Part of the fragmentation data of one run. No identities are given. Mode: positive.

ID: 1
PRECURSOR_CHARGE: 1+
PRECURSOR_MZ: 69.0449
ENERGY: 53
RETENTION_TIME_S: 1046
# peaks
69.0449;100
69.1373;5
//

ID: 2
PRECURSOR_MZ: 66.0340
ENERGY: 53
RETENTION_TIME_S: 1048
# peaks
52.5301;3
53.0027;4
61.6401;3
66.0341;100
//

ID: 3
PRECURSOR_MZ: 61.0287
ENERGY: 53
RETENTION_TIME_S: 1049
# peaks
50.8103;28
61.0287;100
//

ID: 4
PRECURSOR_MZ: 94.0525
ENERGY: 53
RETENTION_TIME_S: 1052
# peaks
51.0421;52
52.0187;100
94.0526;71
//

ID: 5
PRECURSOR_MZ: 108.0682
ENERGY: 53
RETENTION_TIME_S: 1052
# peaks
73.8191;61
93.0574;100
//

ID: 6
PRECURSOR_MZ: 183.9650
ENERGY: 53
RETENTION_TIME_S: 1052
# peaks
68.9572;64
69.0271;54
83.0463;75
86.0963;58
92.0008;75
98.9844;100
//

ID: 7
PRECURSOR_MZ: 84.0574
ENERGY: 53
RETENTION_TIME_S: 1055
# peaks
56.0500;62
84.0561;100
//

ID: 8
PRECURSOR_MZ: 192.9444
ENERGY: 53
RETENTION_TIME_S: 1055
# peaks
51.7014;71
66.7176;98
76.0884;84
145.2576;100
173.2568;100
//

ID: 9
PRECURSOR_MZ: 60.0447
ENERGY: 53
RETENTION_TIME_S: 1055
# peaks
60.0447;7
60.0560;1
60.0811;100
//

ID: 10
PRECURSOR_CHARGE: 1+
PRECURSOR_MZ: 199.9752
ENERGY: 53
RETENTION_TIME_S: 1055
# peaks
75.4702;80
83.1583;100
129.6928;85
132.3151;91
161.1848;90
//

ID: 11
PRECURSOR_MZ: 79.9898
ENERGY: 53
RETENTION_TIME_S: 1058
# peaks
50.5803;100
55.2158;88
77.7021;98
78.3644;94
//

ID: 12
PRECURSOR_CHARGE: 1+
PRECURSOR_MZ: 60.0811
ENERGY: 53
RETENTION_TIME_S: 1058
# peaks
60.0447;7
60.0811;100
//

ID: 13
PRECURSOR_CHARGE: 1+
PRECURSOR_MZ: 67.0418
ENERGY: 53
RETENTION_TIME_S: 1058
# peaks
60.5809;100
//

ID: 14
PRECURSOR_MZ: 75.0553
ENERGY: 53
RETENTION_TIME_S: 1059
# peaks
58.0290;20
58.0735;46
69.1815;17
72.7540;15
75.0553;100
//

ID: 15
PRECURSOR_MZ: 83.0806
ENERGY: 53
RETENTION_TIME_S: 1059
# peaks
60.9739;100
68.9619;90
77.9156;91
//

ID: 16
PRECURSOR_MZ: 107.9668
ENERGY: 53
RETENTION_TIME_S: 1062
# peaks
82.9344;97
92.0037;100
//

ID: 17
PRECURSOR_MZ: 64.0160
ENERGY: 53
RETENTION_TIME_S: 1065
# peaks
64.0184;100
//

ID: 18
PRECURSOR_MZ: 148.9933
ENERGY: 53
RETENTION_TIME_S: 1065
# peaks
55.8872;77
74.9937;98
75.2567;80
91.7850;82
108.9495;100
117.3716;97
119.6349;92
//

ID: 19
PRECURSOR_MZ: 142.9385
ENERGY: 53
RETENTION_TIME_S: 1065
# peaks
55.8521;46
61.0287;100
//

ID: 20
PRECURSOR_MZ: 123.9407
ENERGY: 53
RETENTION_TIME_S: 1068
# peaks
92.0041;99
102.9309;100
116.0986;84
//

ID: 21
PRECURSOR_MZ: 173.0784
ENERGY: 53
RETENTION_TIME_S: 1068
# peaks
71.0172;34
92.0042;42
104.1243;33
173.0788;100
//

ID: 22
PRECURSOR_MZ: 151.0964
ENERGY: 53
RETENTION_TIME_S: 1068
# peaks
75.2529;70
87.0039;100
124.5860;84
129.4771;78
//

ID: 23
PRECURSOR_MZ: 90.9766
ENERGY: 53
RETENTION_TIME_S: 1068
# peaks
50.0154;35
73.0842;100
73.9895;31
77.0803;35
89.1190;35
//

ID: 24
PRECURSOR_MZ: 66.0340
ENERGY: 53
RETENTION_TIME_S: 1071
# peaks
53.7862;3
59.5287;4
62.9767;3
66.0341;100
//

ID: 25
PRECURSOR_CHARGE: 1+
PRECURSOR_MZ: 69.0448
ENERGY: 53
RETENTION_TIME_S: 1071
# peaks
60.4243;2
69.0449;100
//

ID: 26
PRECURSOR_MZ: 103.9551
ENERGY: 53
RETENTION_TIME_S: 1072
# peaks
58.0655;98
60.0812;90
62.0603;100
70.9945;31
86.0601;83
86.0965;40
//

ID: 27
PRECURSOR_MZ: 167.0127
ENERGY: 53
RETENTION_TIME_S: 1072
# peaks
58.5001;68
71.5666;65
74.1407;73
77.3323;61
83.0081;78
92.0034;87
93.2239;80
93.3399;100
99.9820;85
//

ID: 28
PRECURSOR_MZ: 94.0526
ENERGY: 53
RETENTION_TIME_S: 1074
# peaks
52.0186;100
66.2573;83
//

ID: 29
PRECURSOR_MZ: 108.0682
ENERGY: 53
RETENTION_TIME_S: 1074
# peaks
58.6176;93
65.6329;79
71.2004;87
73.8218;100
73.8957;86
75.1298;87
80.8247;83
//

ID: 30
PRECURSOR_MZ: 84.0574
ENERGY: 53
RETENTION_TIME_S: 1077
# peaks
56.0498;46
66.0532;33
84.0558;100
//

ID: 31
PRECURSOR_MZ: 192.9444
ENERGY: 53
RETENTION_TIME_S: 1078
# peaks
52.6457;72
54.2456;74
56.3539;72
59.1487;100
60.3480;86
61.4131;95
73.1250;80
88.5275;96
97.7466;90
100.2655;93
132.2128;80
169.1431;96
184.7116;89
//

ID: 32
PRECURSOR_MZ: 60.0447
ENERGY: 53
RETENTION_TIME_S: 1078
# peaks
60.0447;7
60.0811;100
//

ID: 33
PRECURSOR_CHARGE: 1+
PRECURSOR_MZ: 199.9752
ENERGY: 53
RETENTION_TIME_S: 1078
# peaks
57.1651;77
62.5628;72
77.9523;81
83.7779;83
85.2071;87
111.8001;87
139.4606;100
148.0207;93
//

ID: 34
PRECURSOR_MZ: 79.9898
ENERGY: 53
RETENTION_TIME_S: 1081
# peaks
55.4367;91
57.1738;84
60.5350;96
61.7095;96
73.4416;100
74.9614;99
//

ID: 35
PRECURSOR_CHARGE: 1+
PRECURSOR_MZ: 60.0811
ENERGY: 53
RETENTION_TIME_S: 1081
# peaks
60.0447;6
60.0560;1
60.0811;100
//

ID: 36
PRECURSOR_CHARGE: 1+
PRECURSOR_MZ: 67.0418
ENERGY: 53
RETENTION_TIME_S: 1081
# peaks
63.2125;100
//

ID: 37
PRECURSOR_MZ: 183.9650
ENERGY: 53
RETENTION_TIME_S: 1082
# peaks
51.9317;48
86.0962;92
92.0012;90
98.9845;100
//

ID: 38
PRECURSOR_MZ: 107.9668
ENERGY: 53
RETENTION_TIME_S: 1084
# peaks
82.9382;70
92.0039;100
//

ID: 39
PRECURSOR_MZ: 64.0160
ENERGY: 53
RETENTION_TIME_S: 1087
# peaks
59.4062;38
64.0185;100
//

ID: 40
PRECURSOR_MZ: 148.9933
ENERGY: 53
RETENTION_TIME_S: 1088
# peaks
72.1014;88
72.1067;97
111.8484;93
142.0310;100
//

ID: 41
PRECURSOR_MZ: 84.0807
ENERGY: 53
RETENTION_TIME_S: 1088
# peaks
56.0499;27
84.0808;100
//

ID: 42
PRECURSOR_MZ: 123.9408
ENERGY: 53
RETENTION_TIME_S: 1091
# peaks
69.1184;99
80.0490;100
90.7520;99
106.6154;95
//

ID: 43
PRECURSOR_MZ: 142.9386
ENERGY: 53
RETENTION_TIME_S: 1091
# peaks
58.0653;59
61.0285;91
70.9762;63
92.0034;100
//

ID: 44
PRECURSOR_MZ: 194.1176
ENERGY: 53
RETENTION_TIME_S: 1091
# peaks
58.0655;41
92.0031;22
95.0495;20
107.0493;100
109.8850;16
135.0441;96
149.0597;43
194.1182;96
//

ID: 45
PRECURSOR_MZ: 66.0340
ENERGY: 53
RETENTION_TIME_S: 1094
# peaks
53.3925;3
59.6185;3
59.7990;3
62.0502;4
64.4695;3
66.0341;100
//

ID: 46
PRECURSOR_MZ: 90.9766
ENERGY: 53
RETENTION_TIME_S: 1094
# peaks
50.0157;65
73.0841;100
74.5652;62
80.1268;64
//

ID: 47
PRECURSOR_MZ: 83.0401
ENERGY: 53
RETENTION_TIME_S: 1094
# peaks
50.9803;95
51.4187;80
65.1030;92
79.4571;100
//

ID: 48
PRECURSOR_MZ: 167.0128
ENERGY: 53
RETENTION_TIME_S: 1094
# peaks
64.0404;90
96.9070;89
142.1864;90
152.8319;100
//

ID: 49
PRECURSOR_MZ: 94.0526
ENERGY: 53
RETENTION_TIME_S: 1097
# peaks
53.3796;85
59.6278;98
61.1999;90
63.1520;81
65.2590;100
72.0492;86
76.6747;85
79.3175;81
82.0480;90
//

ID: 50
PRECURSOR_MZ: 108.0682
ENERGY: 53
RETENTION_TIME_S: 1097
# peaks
63.0352;100
65.9977;98
68.0496;96
//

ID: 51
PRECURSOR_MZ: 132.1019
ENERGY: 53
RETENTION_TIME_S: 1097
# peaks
100.9995;100
//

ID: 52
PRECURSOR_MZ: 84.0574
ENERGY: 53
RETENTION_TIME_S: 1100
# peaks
53.9283;37
56.0498;55
84.0558;100
//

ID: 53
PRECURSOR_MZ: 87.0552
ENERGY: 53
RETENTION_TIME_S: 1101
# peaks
54.4628;3
56.3295;4
61.8017;4
70.0654;7
78.5385;5
79.7784;4
80.3630;4
87.0555;100
//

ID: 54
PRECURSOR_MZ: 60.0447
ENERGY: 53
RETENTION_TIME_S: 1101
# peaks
60.0447;7
60.0560;1
60.0811;100
//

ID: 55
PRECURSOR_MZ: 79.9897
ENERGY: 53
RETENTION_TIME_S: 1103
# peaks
50.6202;80
54.2851;78
64.8295;100
73.5138;78
74.0475;91
//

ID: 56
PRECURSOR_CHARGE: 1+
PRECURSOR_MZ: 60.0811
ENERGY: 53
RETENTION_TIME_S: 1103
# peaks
60.0447;7
60.0560;1
60.0811;100
//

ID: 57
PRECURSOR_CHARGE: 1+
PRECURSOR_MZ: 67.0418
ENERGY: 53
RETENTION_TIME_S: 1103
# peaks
58.9958;100
//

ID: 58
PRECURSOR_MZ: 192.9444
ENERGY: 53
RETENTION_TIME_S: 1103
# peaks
52.4542;79
57.4760;71
74.2136;94
101.8013;85
127.0617;96
134.3560;100
166.9313;92
185.4490;94
//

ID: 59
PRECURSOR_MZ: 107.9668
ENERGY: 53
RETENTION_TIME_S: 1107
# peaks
80.1331;86
92.0040;100
//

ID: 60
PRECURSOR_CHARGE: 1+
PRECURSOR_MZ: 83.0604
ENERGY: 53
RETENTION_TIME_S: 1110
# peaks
62.8443;17
83.0604;100
//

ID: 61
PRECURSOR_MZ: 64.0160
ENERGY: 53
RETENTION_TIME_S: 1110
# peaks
53.8543;50
59.5251;67
64.0185;100
//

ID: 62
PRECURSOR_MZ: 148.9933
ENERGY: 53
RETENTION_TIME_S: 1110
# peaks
59.3901;97
63.7251;94
93.2513;98
110.7213;100
//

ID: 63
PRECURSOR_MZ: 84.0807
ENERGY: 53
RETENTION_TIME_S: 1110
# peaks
56.0499;29
84.0809;100
//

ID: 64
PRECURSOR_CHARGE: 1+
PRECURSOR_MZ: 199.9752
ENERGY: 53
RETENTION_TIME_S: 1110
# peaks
62.5920;75
67.2362;80
70.3536;72
81.3186;91
92.0007;100
//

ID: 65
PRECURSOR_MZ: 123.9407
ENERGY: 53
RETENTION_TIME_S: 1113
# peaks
53.0382;95
63.9450;92
82.8734;100
83.0607;89
//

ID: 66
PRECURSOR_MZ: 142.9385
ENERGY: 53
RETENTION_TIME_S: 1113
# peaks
61.0287;100
92.0002;82
94.9664;67
114.8517;64
114.9714;70
//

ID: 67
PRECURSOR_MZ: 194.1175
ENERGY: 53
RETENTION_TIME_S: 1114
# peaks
58.0655;35
95.0494;22
107.0490;79
135.0441;89
149.0603;23
194.1176;100
//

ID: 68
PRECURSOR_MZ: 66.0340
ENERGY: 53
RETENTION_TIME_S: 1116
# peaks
51.3185;3
53.4932;3
57.2777;3
66.0341;100
//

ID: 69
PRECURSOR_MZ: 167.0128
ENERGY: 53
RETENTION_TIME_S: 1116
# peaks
61.0797;84
82.4878;100
157.5349;89
158.1045;95
//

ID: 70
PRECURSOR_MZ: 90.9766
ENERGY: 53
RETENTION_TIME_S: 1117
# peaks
57.0175;49
73.0842;100
74.8949;51
84.9893;57
//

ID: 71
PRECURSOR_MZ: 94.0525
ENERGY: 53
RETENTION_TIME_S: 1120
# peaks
50.4058;31
51.6849;33
52.0186;100
60.5842;31
66.0341;40
90.2055;38
//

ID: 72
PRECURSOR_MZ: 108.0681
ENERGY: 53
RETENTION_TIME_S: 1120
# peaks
59.1044;69
68.9088;99
69.4910;100
76.1060;78
83.5447;80
95.4945;95
102.2023;97
//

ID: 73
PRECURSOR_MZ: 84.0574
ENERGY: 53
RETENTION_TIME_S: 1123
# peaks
56.0499;69
84.0559;100
//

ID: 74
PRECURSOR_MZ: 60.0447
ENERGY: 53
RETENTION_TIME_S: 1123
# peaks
60.0447;7
60.0559;1
60.0811;100
//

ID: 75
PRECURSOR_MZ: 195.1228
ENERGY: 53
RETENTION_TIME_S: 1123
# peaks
56.4778;46
87.3946;46
89.0597;100
101.2125;52
105.0372;55
169.6536;52
189.4266;52
//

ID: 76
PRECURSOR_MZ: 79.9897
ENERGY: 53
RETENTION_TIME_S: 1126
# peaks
53.0219;98
54.3262;100
57.3894;94
63.2464;83
67.9732;95
78.1871;88
//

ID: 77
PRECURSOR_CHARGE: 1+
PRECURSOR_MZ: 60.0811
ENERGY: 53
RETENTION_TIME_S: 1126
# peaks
60.0447;7
60.0811;100
//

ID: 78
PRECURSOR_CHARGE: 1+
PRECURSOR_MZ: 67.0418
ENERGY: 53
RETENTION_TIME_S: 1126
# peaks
61.4568;100
//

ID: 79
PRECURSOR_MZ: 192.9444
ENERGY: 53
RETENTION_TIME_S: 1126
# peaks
54.7867;74
80.5821;89
99.8812;97
116.9264;100
177.7895;92
//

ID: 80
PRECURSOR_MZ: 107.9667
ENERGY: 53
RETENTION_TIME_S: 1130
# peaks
54.9084;79
59.4448;75
64.1224;95
75.3217;72
87.3436;100
//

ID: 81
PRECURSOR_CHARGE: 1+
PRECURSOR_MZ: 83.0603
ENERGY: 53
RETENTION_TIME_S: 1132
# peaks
54.8548;13
83.0603;100
//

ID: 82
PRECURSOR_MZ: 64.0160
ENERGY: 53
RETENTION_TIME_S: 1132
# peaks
53.6823;64
60.0767;59
60.0895;63
64.0184;100
//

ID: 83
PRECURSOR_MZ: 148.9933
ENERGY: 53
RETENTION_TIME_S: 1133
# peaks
81.9258;100
103.9031;82
106.9597;90
//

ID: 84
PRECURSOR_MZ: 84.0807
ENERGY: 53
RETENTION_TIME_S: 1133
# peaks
56.0497;31
84.0808;100
//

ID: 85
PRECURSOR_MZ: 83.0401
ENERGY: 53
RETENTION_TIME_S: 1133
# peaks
52.3591;89
62.7978;89
62.9223;100
64.1749;90
66.7387;80
//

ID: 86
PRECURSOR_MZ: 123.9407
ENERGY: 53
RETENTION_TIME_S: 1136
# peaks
67.9786;69
67.9927;71
80.0501;70
84.9886;72
92.0019;100
118.1267;79
//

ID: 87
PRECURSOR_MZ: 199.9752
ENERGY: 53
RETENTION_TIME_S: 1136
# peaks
92.0029;100
131.1009;54
138.0353;47
142.1716;77
//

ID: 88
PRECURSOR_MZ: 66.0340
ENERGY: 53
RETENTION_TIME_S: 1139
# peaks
51.3569;3
66.0341;100
//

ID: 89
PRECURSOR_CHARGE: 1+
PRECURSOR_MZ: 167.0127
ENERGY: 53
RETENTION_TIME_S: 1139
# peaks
61.3150;67
68.3904;86
71.4101;71
73.1350;65
73.4279;72
76.1696;72
90.9703;72
92.0036;100
//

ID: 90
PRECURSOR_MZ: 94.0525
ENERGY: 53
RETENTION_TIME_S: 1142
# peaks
52.0186;100
69.0254;58
75.0392;59
//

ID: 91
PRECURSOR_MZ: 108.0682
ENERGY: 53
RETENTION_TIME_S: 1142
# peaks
71.9408;89
93.9081;100
//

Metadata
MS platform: Thermo Q Exactive Orbitrap
This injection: run type: blank
Title: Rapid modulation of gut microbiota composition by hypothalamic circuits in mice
